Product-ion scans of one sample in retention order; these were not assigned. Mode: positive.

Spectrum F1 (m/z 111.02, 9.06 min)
strong (>30%): 111.0919
weak (<5%): 110.0715 111.0443 111.0566 111.0677

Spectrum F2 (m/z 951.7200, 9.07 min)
strong (>30%): 653.4741 655.4896 951.7239
medium (5-30%): 319.2237
weak (<5%): 229.0014

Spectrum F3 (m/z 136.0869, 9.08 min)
strong (>30%): 136.0868
medium (5-30%): 109.0762 119.0605
weak (<5%): 107.0608 109.0112 121.0889 129.9749

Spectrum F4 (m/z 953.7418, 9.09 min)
strong (>30%): 655.4897 953.7453
medium (5-30%): 319.2239 657.5040
weak (<5%): 321.2381 656.4922

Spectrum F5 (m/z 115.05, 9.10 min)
strong (>30%): 115.0505 115.0946
medium (5-30%): 115.0756 115.0869 115.1232

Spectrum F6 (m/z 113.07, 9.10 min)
strong (>30%): 113.0712 113.0903 113.1074
medium (5-30%): 113.0596 113.0837

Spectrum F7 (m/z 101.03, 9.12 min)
strong (>30%): 101.0348 101.0713 101.1076
medium (5-30%): 101.0792

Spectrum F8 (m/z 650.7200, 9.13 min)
strong (>30%): 282.3150 520.5809
medium (5-30%): 268.2993 492.5495 496.5458 522.5961 538.5908
weak (<5%): 510.5597

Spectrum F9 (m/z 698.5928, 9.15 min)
strong (>30%): 109.1014 383.3154
medium (5-30%): 123.1169 127.1120 133.1012 155.1428 173.1173 211.2051 411.3457 547.4683

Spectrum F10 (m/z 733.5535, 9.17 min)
strong (>30%): 211.0938 733.5603
medium (5-30%): 227.1266 249.1086 477.3179 505.3494 523.4713 545.4487
weak (<5%): 109.1014 449.2888

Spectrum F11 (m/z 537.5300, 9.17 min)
strong (>30%): 282.2787
medium (5-30%): 281.2947 299.3052

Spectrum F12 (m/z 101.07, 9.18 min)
strong (>30%): 101.0348 101.0713 101.1077
medium (5-30%): 101.0792

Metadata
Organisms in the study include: Homo sapiens, Felis catus
Acquired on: qExactive
Study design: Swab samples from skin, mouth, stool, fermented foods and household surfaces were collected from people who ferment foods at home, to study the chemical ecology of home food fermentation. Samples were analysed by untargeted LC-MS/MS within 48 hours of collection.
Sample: method: C18 reversed phase, positive mode, QExactive, data-dependent MS/MS; extract: 70% methanol swab extract
Data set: Fermentation Festival Samples GNPS
